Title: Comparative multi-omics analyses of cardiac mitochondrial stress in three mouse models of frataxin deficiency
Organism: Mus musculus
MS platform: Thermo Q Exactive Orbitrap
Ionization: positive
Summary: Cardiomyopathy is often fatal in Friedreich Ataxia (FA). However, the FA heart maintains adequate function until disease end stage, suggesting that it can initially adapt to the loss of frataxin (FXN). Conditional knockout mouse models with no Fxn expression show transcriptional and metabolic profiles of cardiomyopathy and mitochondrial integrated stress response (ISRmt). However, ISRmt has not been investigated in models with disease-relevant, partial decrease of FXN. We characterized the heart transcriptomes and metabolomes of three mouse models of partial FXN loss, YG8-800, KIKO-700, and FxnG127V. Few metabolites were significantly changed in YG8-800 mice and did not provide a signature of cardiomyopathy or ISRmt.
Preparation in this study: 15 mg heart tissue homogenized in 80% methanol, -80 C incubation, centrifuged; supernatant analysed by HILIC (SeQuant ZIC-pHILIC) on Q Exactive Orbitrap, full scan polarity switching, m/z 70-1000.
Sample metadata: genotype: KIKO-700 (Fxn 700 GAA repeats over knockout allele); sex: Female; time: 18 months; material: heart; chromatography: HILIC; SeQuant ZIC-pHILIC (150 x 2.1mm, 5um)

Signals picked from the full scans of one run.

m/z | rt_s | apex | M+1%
340.997 | 515 | 4.7e4 | -
325.038 | 515 | 4.2e4 | -
104.097 | 515 | 4.1e4 | -
112.076 | 515 | 3.9e4 | -
267.137 | 515 | 3.8e4 | -
333.258 | 515 | 3.8e4 | -
104.118 | 515 | 3.7e4 | -
610.184 | 515 | 3.5e4 | -
368.150 | 515 | 3.4e4 | -
191.103 | 515 | 3.0e4 | -
208.075 | 516 | 3.5e5 | 12
104.111 | 516 | 2.5e5 | -
124.024 | 516 | 1.9e5 | 15
253.067 | 516 | 1.3e5 | -
294.001 | 516 | 1.3e5 | -
142.086 | 516 | 1.2e5 | -
294.094 | 516 | 1.1e5 | -
310.071 | 516 | 9.9e4 | -
291.026 | 516 | 7.6e4 | -
183.025 | 516 | 7.0e4 | -
369.213 | 516 | 6.4e4 | -
313.045 | 516 | 6.3e4 | -
148.114 | 516 | 5.9e4 | -
122.547 | 516 | 5.7e4 | -
275.049 | 516 | 5.5e4 | -
265.052 | 516 | 5.5e4 | -
181.037 | 516 | 5.1e4 | -
360.047 | 516 | 4.3e4 | -
291.077 | 516 | 4.0e4 | -
324.042 | 516 | 3.2e4 | -
249.016 | 516 | 3.2e4 | -
367.013 | 516 | 3.0e4 | -
107.070 | 516 | 3.0e4 | -
202.056 | 516 | 2.9e4 | -
297.068 | 516 | 2.8e4 | -
269.044 | 518 | 1.5e5 | -
72.081 | 518 | 9.8e4 | -
226.048 | 518 | 9.6e4 | -
249.109 | 518 | 8.0e4 | -
168.052 | 518 | 6.3e4 | -
185.059 | 518 | 5.0e4 | -
267.111 | 518 | 4.7e4 | -
245.043 | 518 | 4.5e4 | -
258.992 | 518 | 4.5e4 | -
140.046 | 518 | 3.8e4 | -
83.058 | 518 | 3.7e4 | -
139.997 | 518 | 3.7e4 | -
344.070 | 518 | 3.4e4 | -
136.039 | 518 | 3.1e4 | -
240.003 | 518 | 3.0e4 | -
334.977 | 518 | 2.8e4 | -
183.062 | 519 | 2.5e5 | -
223.052 | 519 | 6.3e4 | -
158.013 | 519 | 5.7e4 | -
208.025 | 519 | 4.1e4 | -
382.969 | 519 | 4.0e4 | -
98.060 | 519 | 3.1e4 | -
165.066 | 519 | 3.1e4 | -
153.077 | 519 | 3.0e4 | -
319.000 | 519 | 2.9e4 | -
142.035 | 519 | 2.8e4 | -
151.050 | 519 | 2.7e4 | -
124.076 | 520 | 2.4e5 | -
323.040 | 520 | 1.9e5 | -
209.052 | 520 | 1.7e5 | -
239.019 | 520 | 1.6e5 | -
190.144 | 520 | 1.2e5 | -
197.059 | 520 | 6.8e4 | -
268.980 | 520 | 4.4e4 | -
215.158 | 520 | 4.3e4 | -
126.091 | 520 | 3.9e4 | -
123.040 | 520 | 3.5e4 | -
133.076 | 520 | 3.5e4 | -
166.065 | 520 | 3.4e4 | -
348.070 | 520 | 3.0e4 | -
199.039 | 521 | 2.6e5 | -
74.060 | 521 | 1.7e5 | -
232.162 | 521 | 6.3e4 | -
213.160 | 521 | 6.2e4 | -
307.063 | 521 | 5.9e4 | -
168.025 | 521 | 5.0e4 | -
260.044 | 521 | 4.2e4 | -
164.136 | 521 | 4.1e4 | -
242.115 | 521 | 3.5e4 | -
220.971 | 521 | 3.1e4 | -
339.018 | 523 | 2.0e5 | -
332.254 | 523 | 2.0e5 | -
364.017 | 523 | 1.1e5 | -
224.979 | 523 | 1.1e5 | -
297.991 | 523 | 9.0e4 | -
297.007 | 523 | 8.9e4 | -
266.006 | 523 | 7.5e4 | -
182.048 | 523 | 7.1e4 | -
116.143 | 523 | 5.7e4 | -
172.169 | 523 | 5.6e4 | -
239.139 | 523 | 3.9e4 | -
211.050 | 523 | 3.5e4 | -
281.030 | 524 | 1.6e5 | -
379.994 | 524 | 7.9e4 | -
148.994 | 524 | 7.4e4 | -
